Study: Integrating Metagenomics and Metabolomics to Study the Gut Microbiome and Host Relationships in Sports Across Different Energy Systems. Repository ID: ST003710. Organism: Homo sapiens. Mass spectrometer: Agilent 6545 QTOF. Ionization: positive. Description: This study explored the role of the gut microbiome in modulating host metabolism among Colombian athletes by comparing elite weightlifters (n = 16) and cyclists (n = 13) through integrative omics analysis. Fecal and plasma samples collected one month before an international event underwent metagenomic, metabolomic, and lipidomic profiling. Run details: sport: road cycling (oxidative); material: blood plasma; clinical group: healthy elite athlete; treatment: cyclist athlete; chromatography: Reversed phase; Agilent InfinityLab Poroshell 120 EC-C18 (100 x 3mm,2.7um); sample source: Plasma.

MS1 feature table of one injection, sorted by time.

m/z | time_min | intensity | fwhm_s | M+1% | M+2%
91.054 | 9.97 | 7.1e3 | 5 | - | -
867.371 | 9.97 | 5.5e3 | 4 | - | -
77.039 | 9.97 | 5.4e3 | 5 | - | -
263.129 | 9.97 | 5.3e3 | 5 | - | -
446.255 | 9.97 | 4.1e3 | 5 | - | -
120.110 | 9.97 | 2.9e3 | 5 | - | -
69.034 | 9.97 | 2.9e3 | 4 | - | -
302.306 | 9.97 | 1.5e3 | 4 | - | -
151.076 | 9.97 | 1.5e3 | 6 | - | -
133.101 | 9.97 | 1.3e3 | 9 | - | -
199.112 | 9.97 | 1.3e3 | 6 | - | -
194.118 | 9.98 | 5.2e3 | 77 | - | -
149.133 | 9.98 | 1.3e3 | 7 | - | -
177.128 | 10.00 | 6.0e3 | 5 | - | -
149.060 | 10.00 | 4.7e3 | 8 | - | -
273.110 | 10.00 | 2.3e3 | 5 | - | -
121.101 | 10.00 | 1.5e3 | 7 | - | -
195.065 | 10.00 | 1.3e3 | 5 | - | -
1079.377 | 10.00 | 1.3e3 | 21 | - | -
167.070 | 10.05 | 5.4e3 | 6 | - | -
121.029 | 10.05 | 5.0e3 | 4 | - | -
201.127 | 10.05 | 2.6e3 | 4 | 16 | -
95.049 | 10.05 | 2.4e3 | 4 | - | -
243.138 | 10.05 | 2.3e3 | 4 | - | -
438.299 | 10.05 | 1.5e3 | 4 | - | -
106.086 | 10.07 | 6.6e3 | 5 | - | -
310.236 | 10.07 | 4.2e3 | 4 | - | -
1087.135 | 10.07 | 1.8e3 | 8 | - | -
227.201 | 10.07 | 1.5e3 | 4 | - | -
282.280 | 10.08 | 1.5e3 | 8 | - | -
118.943 | 10.08 | 1.4e3 | 9 | - | -
187.112 | 10.08 | 1.3e3 | 4 | - | -
344.280 | 10.10 | 4.0e3 | 4 | 33 | -
362.246 | 10.10 | 3.6e3 | 6 | 35 | -
265.180 | 10.10 | 1.4e3 | 8 | - | -
247.241 | 10.12 | 1.7e3 | 5 | - | -
158.190 | 10.13 | 2.0e3 | 3 | - | -
370.296 | 10.17 | 4.8e3 | 4 | - | -
396.311 | 10.18 | 3.3e3 | 4 | - | -
300.327 | 10.18 | 1.4e3 | 5 | - | -
583.255 | 10.20 | 3.0e3 | 4 | - | -
286.131 | 10.20 | 2.2e3 | 4 | - | -
76.944 | 10.20 | 1.5e3 | 8 | - | -
437.194 | 10.21 | 7.3e3 | 4 | 29 | -
510.278 | 10.21 | 4.4e3 | 3 | - | -
606.260 | 10.21 | 3.1e3 | 3 | - | -
453.168 | 10.21 | 3.0e3 | 5 | 24 | -
506.265 | 10.21 | 2.8e3 | 3 | - | -
101.060 | 10.21 | 2.4e3 | 6 | - | -
578.266 | 10.21 | 2.4e3 | 3 | - | -
568.232 | 10.21 | 2.1e3 | 5 | - | -
450.299 | 10.21 | 2.0e3 | 5 | - | -
87.924 | 10.21 | 1.8e3 | 8 | - | -
228.269 | 10.21 | 1.7e3 | 10 | - | -
615.156 | 10.21 | 1.4e3 | 4 | - | -
429.300 | 10.23 | 5.4e3 | 5 | - | -
567.227 | 10.23 | 3.3e3 | 6 | - | -
635.213 | 10.23 | 1.8e3 | 5 | - | -
542.324 | 10.25 | 8.1e3 | 5 | 32 | -
317.359 | 10.25 | 8.1e3 | 4 | - | -
106.086 | 10.25 | 6.1e3 | 4 | - | -
360.328 | 10.25 | 1.5e3 | 4 | - | -
1079.126 | 10.25 | 1.4e3 | 10 | - | -
272.295 | 10.26 | 4.3e3 | 5 | - | -
89.940 | 10.28 | 2.4e3 | 22 | - | -
282.280 | 10.31 | 4.8e3 | 5 | - | -
476.278 | 10.33 | 7.7e3 | 5 | - | -
512.336 | 10.33 | 5.9e3 | 4 | 20 | -
335.257 | 10.33 | 1.8e3 | 3 | - | -
67.999 | 10.33 | 1.4e3 | 13 | - | -
540.307 | 10.40 | 5.2e3 | 4 | - | -
500.278 | 10.40 | 4.1e3 | 4 | - | -
104.107 | 10.40 | 3.1e3 | 12 | - | -
382.273 | 10.40 | 2.8e3 | 6 | - | -
516.306 | 10.40 | 2.2e3 | 4 | - | -
656.273 | 10.40 | 1.6e3 | 3 | - | -
374.326 | 10.41 | 1.8e3 | 8 | - | -
242.285 | 10.45 | 1.4e3 | 7 | - | -
317.358 | 10.46 | 6.7e3 | 5 | - | -
298.311 | 10.46 | 4.1e3 | 6 | - | -
564.305 | 10.46 | 2.5e3 | 4 | - | -
476.278 | 10.46 | 2.4e3 | 6 | 27 | -
77.039 | 10.48 | 3.9e3 | 7 | - | -
119.086 | 10.48 | 2.3e3 | 4 | - | -
105.045 | 10.48 | 1.7e3 | 6 | - | -
300.290 | 10.50 | 3.2e3 | 7 | - | -
415.212 | 10.50 | 2.1e3 | 6 | 23 | -
314.306 | 10.50 | 2.1e3 | 9 | - | -
96.938 | 10.50 | 1.4e3 | 5 | - | -
255.139 | 10.51 | 3.2e3 | 4 | - | -
506.326 | 10.51 | 2.1e3 | 5 | - | -
560.285 | 10.51 | 1.5e3 | 4 | - | -
258.280 | 10.53 | 7.2e3 | 5 | 25 | -
360.348 | 10.53 | 5.5e3 | 5 | - | -
272.295 | 10.53 | 5.3e3 | 4 | - | -
113.964 | 10.53 | 1.9e3 | 16 | - | -
357.279 | 10.54 | 2.7e3 | 5 | - | -
337.273 | 10.54 | 1.9e3 | 5 | - | -
151.039 | 10.54 | 1.8e3 | 5 | - | -
923.073 | 10.54 | 1.6e3 | 5 | - | -
229.087 | 10.54 | 1.6e3 | 5 | - | -
452.278 | 10.56 | 6.6e3 | 3 | 24 | -
305.118 | 10.56 | 6.4e3 | 5 | 30 | -
332.317 | 10.56 | 2.2e3 | 4 | - | -
212.238 | 10.58 | 6.9e3 | 6 | 21 | -
344.279 | 10.59 | 2.9e3 | 4 | - | -
422.328 | 10.61 | 4.8e3 | 4 | - | -
520.338 | 10.61 | 1.6e3 | 5 | - | -
495.369 | 10.63 | 7.8e3 | 8 | - | -
583.213 | 10.63 | 3.1e3 | 3 | 44 | -
604.282 | 10.63 | 2.3e3 | 6 | - | -
476.314 | 10.63 | 2.3e3 | 5 | - | -
548.244 | 10.63 | 2.0e3 | 4 | - | -
614.271 | 10.63 | 1.6e3 | 3 | - | -
184.073 | 10.64 | 9.2e3 | 6 | - | -
532.280 | 10.64 | 4.7e3 | 6 | - | -
593.241 | 10.64 | 4.2e3 | 4 | 41 | -
632.276 | 10.64 | 4.2e3 | 5 | 28 | -
536.293 | 10.64 | 3.9e3 | 4 | - | -
583.255 | 10.64 | 2.7e3 | 5 | - | -
661.227 | 10.64 | 2.0e3 | 4 | - | -
504.307 | 10.64 | 1.8e3 | 4 | - | -
361.274 | 10.64 | 1.6e3 | 6 | - | -
207.032 | 10.66 | 1.7e3 | 6 | - | -
225.043 | 10.68 | 5.9e3 | 4 | - | -
297.083 | 10.68 | 2.5e3 | 4 | - | -
224.064 | 10.68 | 2.5e3 | 4 | - | -
209.013 | 10.68 | 1.5e3 | 9 | - | -
283.049 | 10.68 | 1.5e3 | 4 | - | -
117.070 | 10.69 | 1.3e3 | 5 | - | -
544.340 | 10.71 | 3.9e3 | 5 | - | -
105.034 | 10.73 | 2.8e3 | 7 | - | -
314.306 | 10.76 | 6.5e3 | 4 | 27 | -
296.296 | 10.76 | 4.2e3 | 4 | - | -
412.321 | 10.76 | 3.3e3 | 4 | - | -
418.307 | 10.81 | 5.3e3 | 5 | 35 | -
500.276 | 10.83 | 2.3e3 | 5 | - | -
335.220 | 10.83 | 1.3e3 | 6 | - | -
295.228 | 10.86 | 4.6e3 | 6 | 33 | -
269.118 | 10.86 | 3.7e3 | 4 | - | -
277.217 | 10.86 | 2.5e3 | 4 | - | -
409.221 | 10.86 | 2.5e3 | 3 | - | -
585.374 | 10.86 | 1.3e3 | 22 | - | -
200.201 | 10.87 | 1.9e3 | 5 | - | -
242.285 | 10.87 | 1.3e3 | 9 | - | -
502.330 | 10.89 | 9.1e3 | 5 | 36 | -
526.294 | 10.89 | 6.4e3 | 4 | 40 | -
483.248 | 10.89 | 5.8e3 | 4 | 25 | -
547.299 | 10.89 | 5.1e3 | 4 | - | -
574.259 | 10.89 | 4.1e3 | 5 | - | -
642.247 | 10.89 | 3.6e3 | 6 | - | -
385.275 | 10.89 | 3.4e3 | 4 | - | -
658.291 | 10.89 | 2.5e3 | 6 | - | -
640.286 | 10.89 | 2.5e3 | 6 | 48 | -
687.245 | 10.89 | 2.5e3 | 6 | 57 | -
622.267 | 10.89 | 2.4e3 | 5 | - | -
386.326 | 10.89 | 2.4e3 | 7 | - | -
615.263 | 10.89 | 2.1e3 | 4 | - | -
585.252 | 10.89 | 1.9e3 | 8 | - | -
807.337 | 10.89 | 1.6e3 | 4 | - | -
612.234 | 10.89 | 1.6e3 | 4 | - | -
589.317 | 10.89 | 1.5e3 | 4 | - | -
658.224 | 10.89 | 1.3e3 | 4 | - | -
361.274 | 10.91 | 7.0e3 | 6 | 38 | -
398.327 | 10.91 | 5.3e3 | 7 | 29 | -
240.099 | 10.91 | 3.8e3 | 4 | - | -
865.342 | 10.91 | 3.7e3 | 4 | 43 | -
603.262 | 10.91 | 3.0e3 | 5 | 34 | -
532.320 | 10.91 | 2.9e3 | 4 | 52 | -
630.296 | 10.91 | 2.8e3 | 6 | - | -
557.786 | 10.91 | 2.6e3 | 4 | - | -
258.111 | 10.91 | 2.4e3 | 4 | - | -
829.319 | 10.91 | 2.3e3 | 6 | 55 | -
166.062 | 10.91 | 2.3e3 | 5 | - | -
588.314 | 10.91 | 2.1e3 | 6 | - | -
185.103 | 10.91 | 1.4e3 | 4 | - | -
603.293 | 10.92 | 7.6e3 | 5 | - | -
609.228 | 10.92 | 5.7e3 | 6 | 45 | 41
604.294 | 10.92 | 5.0e3 | 6 | 37 | 27
524.294 | 10.92 | 2.7e3 | 3 | - | -
449.290 | 10.92 | 1.9e3 | 3 | - | -
1087.667 | 10.92 | 1.6e3 | 4 | - | -
582.296 | 10.94 | 4.1e3 | 6 | - | -
582.246 | 10.94 | 2.2e3 | 5 | - | -
581.242 | 10.94 | 2.0e3 | 4 | - | -
165.054 | 10.94 | 1.3e3 | 7 | - | -
643.258 | 10.96 | 3.5e3 | 4 | - | -
586.308 | 10.96 | 2.4e3 | 4 | - | -
633.229 | 10.96 | 2.2e3 | 4 | - | -
116.972 | 11.01 | 2.4e3 | 13 | - | -
77.039 | 11.01 | 2.2e3 | 14 | - | -
397.310 | 11.02 | 3.0e3 | 4 | - | -
293.175 | 11.02 | 2.4e3 | 5 | - | -
415.321 | 11.02 | 2.0e3 | 4 | - | -
119.049 | 11.02 | 1.7e3 | 7 | - | -
121.072 | 11.02 | 1.3e3 | 74 | - | -
338.342 | 11.04 | 3.2e3 | 11 | 37 | -
306.280 | 11.06 | 5.2e3 | 5 | - | -
516.247 | 11.06 | 2.9e3 | 4 | - | -
122.054 | 11.06 | 1.5e3 | 18 | - | -
72.946 | 11.06 | 1.4e3 | 39 | - | -
785.589 | 11.07 | 6.0e3 | 7 | - | -
508.341 | 11.07 | 6.0e3 | 5 | 31 | -
385.275 | 11.07 | 4.7e3 | 4 | - | -
1003.578 | 11.07 | 4.5e3 | 4 | 43 | -
780.554 | 11.07 | 4.1e3 | 4 | 44 | -
804.552 | 11.07 | 2.9e3 | 5 | 50 | -
235.206 | 11.07 | 2.3e3 | 85 | - | -
480.343 | 11.07 | 1.7e3 | 8 | - | -
361.274 | 11.09 | 8.5e3 | 5 | - | -
524.275 | 11.09 | 4.0e3 | 4 | - | -
256.301 | 11.09 | 2.0e3 | 6 | - | -
759.632 | 11.09 | 1.9e3 | 9 | - | -
997.627 | 11.11 | 9.2e3 | 4 | 53 | -
590.321 | 11.11 | 8.1e3 | 4 | 30 | -
1045.621 | 11.11 | 3.5e3 | 3 | - | -
484.281 | 11.11 | 1.8e3 | 4 | - | -
562.309 | 11.12 | 8.9e3 | 8 | 39 | 20
790.990 | 11.12 | 6.1e3 | 4 | 85 | -
281.296 | 11.12 | 5.7e3 | 4 | - | -
798.979 | 11.12 | 5.7e3 | 4 | 86 | -
1083.638 | 11.12 | 4.1e3 | 6 | - | -
483.248 | 11.12 | 4.1e3 | 8 | - | -
865.343 | 11.12 | 3.9e3 | 7 | 59 | 18
1095.593 | 11.12 | 3.7e3 | 4 | 46 | -
166.063 | 11.12 | 2.6e3 | 5 | - | -
578.256 | 11.12 | 2.4e3 | 6 | - | -
364.185 | 11.12 | 2.2e3 | 4 | - | -
622.263 | 11.12 | 1.6e3 | 11 | - | -
258.110 | 11.14 | 8.1e3 | 6 | - | -
574.259 | 11.14 | 7.8e3 | 6 | 31 | 71
623.440 | 11.14 | 6.9e3 | 4 | 40 | -
532.321 | 11.14 | 6.0e3 | 5 | 48 | -
1058.645 | 11.14 | 4.9e3 | 4 | 104 | -
531.324 | 11.14 | 4.7e3 | 5 | 82 | -
240.099 | 11.14 | 4.1e3 | 5 | - | -
604.292 | 11.14 | 3.3e3 | 7 | 30 | 75
591.263 | 11.14 | 2.4e3 | 6 | - | -
279.646 | 11.14 | 2.0e3 | 4 | - | -
263.237 | 11.14 | 1.7e3 | 9 | - | -
521.020 | 11.14 | 1.3e3 | 7 | - | -
818.966 | 11.16 | 7.5e3 | 4 | 65 | -
526.330 | 11.16 | 5.2e3 | 4 | 23 | -
1090.129 | 11.16 | 4.6e3 | 5 | 154 | -
558.796 | 11.16 | 4.4e3 | 5 | - | -
818.462 | 11.16 | 3.7e3 | 5 | - | -
615.262 | 11.16 | 3.2e3 | 7 | 33 | 43
1081.133 | 11.16 | 2.5e3 | 3 | - | -
802.988 | 11.16 | 2.5e3 | 4 | 150 | -
831.465 | 11.16 | 2.3e3 | 5 | 88 | -
1093.135 | 11.16 | 2.2e3 | 4 | - | -
312.030 | 11.16 | 2.1e3 | 7 | - | -
830.459 | 11.16 | 1.6e3 | 5 | - | -
582.296 | 11.17 | 9.0e3 | 5 | 34 | -
1074.655 | 11.17 | 5.2e3 | 4 | 123 | -
643.257 | 11.17 | 3.7e3 | 5 | 59 | -
815.985 | 11.17 | 3.2e3 | 6 | 97 | -
559.800 | 11.17 | 2.6e3 | 4 | - | -
814.987 | 11.17 | 2.3e3 | 3 | - | -
588.313 | 11.17 | 2.2e3 | 8 | 53 | -
598.259 | 11.17 | 2.0e3 | 4 | - | -
600.263 | 11.17 | 1.9e3 | 5 | - | -
507.248 | 11.17 | 1.5e3 | 4 | - | -
609.229 | 11.19 | 4.2e3 | 5 | 45 | 33
586.309 | 11.19 | 3.2e3 | 4 | - | -
642.246 | 11.19 | 2.9e3 | 5 | - | -
640.284 | 11.19 | 2.2e3 | 5 | 37 | -
829.318 | 11.19 | 1.7e3 | 3 | - | -
633.228 | 11.19 | 1.5e3 | 4 | - | -
602.257 | 11.19 | 1.4e3 | 5 | - | -
603.262 | 11.19 | 1.4e3 | 8 | - | -
484.252 | 11.19 | 1.3e3 | 9 | - | -
658.292 | 11.20 | 4.9e3 | 4 | 21 | -
687.244 | 11.20 | 3.0e3 | 9 | 32 | -
630.296 | 11.20 | 2.6e3 | 4 | - | -
667.187 | 11.20 | 2.5e3 | 3 | - | -
677.215 | 11.20 | 2.2e3 | 4 | 39 | 46
654.295 | 11.20 | 1.4e3 | 6 | - | -
496.340 | 11.22 | 5.9e3 | 5 | - | -
88.932 | 11.22 | 2.7e3 | 23 | - | -
235.206 | 11.22 | 1.4e3 | 23 | - | -
448.343 | 11.24 | 6.7e3 | 4 | 31 | -
78.997 | 11.24 | 4.3e3 | 14 | - | -
242.285 | 11.25 | 3.4e3 | 5 | - | -
189.092 | 11.25 | 2.4e3 | 4 | - | -
105.070 | 11.25 | 2.2e3 | 10 | - | -
228.270 | 11.25 | 1.5e3 | 5 | - | -
315.196 | 11.27 | 6.4e3 | 4 | - | -
133.101 | 11.27 | 4.3e3 | 4 | - | -
90.948 | 11.27 | 3.0e3 | 10 | - | -
468.345 | 11.27 | 2.9e3 | 4 | - | -
337.178 | 11.27 | 2.1e3 | 4 | - | -
281.051 | 11.27 | 2.0e3 | 4 | - | -
570.356 | 11.29 | 8.6e3 | 4 | 32 | -
332.332 | 11.29 | 4.9e3 | 6 | - | -
478.293 | 11.29 | 4.8e3 | 5 | 36 | -
135.044 | 11.29 | 3.8e3 | 14 | - | -
568.428 | 11.29 | 1.5e3 | 10 | - | -
121.101 | 11.29 | 1.4e3 | 6 | - | -
194.118 | 11.30 | 3.8e3 | 29 | - | -
73.945 | 11.32 | 3.1e3 | 13 | - | -
121.072 | 11.32 | 1.5e3 | 28 | - | -
558.295 | 11.35 | 2.7e3 | 6 | - | -
530.323 | 11.35 | 1.8e3 | 5 | - | -
1037.654 | 11.37 | 4.4e3 | 4 | 38 | -
578.255 | 11.37 | 2.3e3 | 7 | - | -
1068.586 | 11.37 | 2.3e3 | 4 | - | -
619.255 | 11.37 | 1.9e3 | 9 | - | -
783.337 | 11.37 | 1.7e3 | 4 | - | -
256.002 | 11.37 | 1.6e3 | 6 | - | -
861.431 | 11.37 | 1.4e3 | 5 | 77 | -
508.822 | 11.37 | 1.3e3 | 5 | - | -
1004.662 | 11.39 | 8.7e3 | 4 | - | -
770.463 | 11.39 | 8.5e3 | 4 | 112 | -
523.299 | 11.39 | 8.2e3 | 4 | 37 | -
1074.597 | 11.39 | 6.3e3 | 4 | 59 | -
754.991 | 11.39 | 6.2e3 | 4 | 80 | -
522.797 | 11.39 | 5.3e3 | 4 | - | -
258.110 | 11.39 | 5.0e3 | 5 | - | -
841.342 | 11.39 | 4.8e3 | 5 | 53 | -
166.063 | 11.39 | 4.7e3 | 4 | - | -
1030.630 | 11.39 | 4.6e3 | 4 | - | -
524.300 | 11.39 | 4.6e3 | 4 | 69 | -
1035.639 | 11.39 | 4.5e3 | 4 | 49 | -
598.266 | 11.39 | 4.4e3 | 5 | 39 | 56
507.325 | 11.39 | 4.0e3 | 4 | - | -
240.100 | 11.39 | 3.9e3 | 5 | - | -
762.980 | 11.39 | 3.9e3 | 4 | 74 | -
515.314 | 11.39 | 3.7e3 | 5 | 71 | -
564.314 | 11.39 | 3.1e3 | 5 | 43 | 82
803.978 | 11.39 | 2.9e3 | 4 | 50 | -
431.316 | 11.39 | 2.7e3 | 4 | - | -
613.419 | 11.39 | 2.5e3 | 4 | - | -
830.553 | 11.39 | 2.4e3 | 5 | - | -
277.216 | 11.39 | 2.2e3 | 6 | - | -
781.449 | 11.39 | 2.2e3 | 4 | 129 | -
185.102 | 11.39 | 2.1e3 | 4 | - | -
567.263 | 11.39 | 2.0e3 | 4 | - | -
591.262 | 11.39 | 2.0e3 | 5 | - | -
272.223 | 11.39 | 1.9e3 | 10 | - | -
1092.598 | 11.39 | 1.9e3 | 4 | 86 | -
767.986 | 11.39 | 1.8e3 | 4 | 73 | -
1090.595 | 11.39 | 1.8e3 | 4 | - | -
552.260 | 11.39 | 1.7e3 | 5 | - | -
185.115 | 11.39 | 1.6e3 | 6 | - | -
593.261 | 11.39 | 1.5e3 | 5 | - | -
399.358 | 11.39 | 1.5e3 | 4 | - | -
550.259 | 11.39 | 1.4e3 | 5 | - | -
295.195 | 11.39 | 1.3e3 | 6 | - | -
538.309 | 11.40 | 8.8e3 | 7 | 26 | 23
459.249 | 11.40 | 5.1e3 | 6 | - | -
580.293 | 11.40 | 4.1e3 | 5 | 28 | -
766.486 | 11.40 | 2.4e3 | 4 | - | -
482.284 | 11.40 | 1.7e3 | 6 | - | -
588.234 | 11.40 | 1.5e3 | 7 | 50 | -
823.331 | 11.40 | 1.4e3 | 5 | - | -
528.309 | 11.42 | 5.7e3 | 4 | - | -
585.229 | 11.42 | 5.4e3 | 7 | 34 | 31
634.291 | 11.42 | 3.3e3 | 7 | - | -
618.249 | 11.42 | 3.3e3 | 7 | - | -
579.263 | 11.42 | 3.2e3 | 7 | 58 | -
663.246 | 11.42 | 2.3e3 | 6 | - | -
653.216 | 11.42 | 2.2e3 | 6 | - | -
805.320 | 11.42 | 2.2e3 | 6 | 47 | -
606.298 | 11.42 | 2.0e3 | 7 | - | -
475.223 | 11.42 | 1.8e3 | 6 | - | -
616.285 | 11.42 | 1.7e3 | 7 | 54 | -
830.499 | 11.42 | 1.7e3 | 5 | - | -
555.294 | 11.42 | 1.7e3 | 4 | - | -
808.585 | 11.44 | 3.7e3 | 30 | - | -
804.553 | 11.44 | 2.8e3 | 20 | 52 | -
781.555 | 11.44 | 2.5e3 | 19 | - | -
506.361 | 11.44 | 2.2e3 | 7 | 38 | -
372.311 | 11.44 | 2.1e3 | 3 | - | -
327.078 | 11.44 | 1.9e3 | 3 | - | -
437.374 | 11.44 | 1.8e3 | 4 | - | -
643.187 | 11.44 | 1.3e3 | 8 | - | -
568.338 | 11.45 | 4.7e3 | 6 | - | -
568.428 | 11.45 | 1.7e3 | 12 | 48 | -
279.232 | 11.45 | 1.4e3 | 16 | - | -
807.572 | 11.45 | 1.4e3 | 19 | - | -
369.352 | 11.45 | 1.3e3 | 50 | - | -
102.955 | 11.45 | 1.3e3 | 11 | - | -
121.065 | 11.47 | 2.3e3 | 15 | - | -
128.951 | 11.47 | 1.4e3 | 10 | - | -
132.101 | 11.47 | 1.4e3 | 6 | - | -
121.101 | 11.47 | 1.3e3 | 12 | - | -
98.961 | 11.49 | 6.3e3 | 32 | 11 | -
592.338 | 11.49 | 3.2e3 | 4 | 45 | -
107.085 | 11.49 | 1.4e3 | 6 | - | -
605.310 | 11.50 | 1.5e3 | 5 | - | -
271.319 | 11.50 | 1.3e3 | 11 | - | -
209.154 | 11.52 | 4.1e3 | 4 | - | -
239.165 | 11.52 | 3.8e3 | 4 | - | -
179.143 | 11.52 | 3.2e3 | 4 | - | -
119.087 | 11.52 | 2.1e3 | 9 | - | -
133.102 | 11.52 | 1.3e3 | 10 | - | -
339.345 | 11.53 | 1.7e3 | 12 | - | -
338.342 | 11.55 | 3.8e3 | 13 | - | -
75.946 | 11.57 | 5.8e3 | 28 | - | -
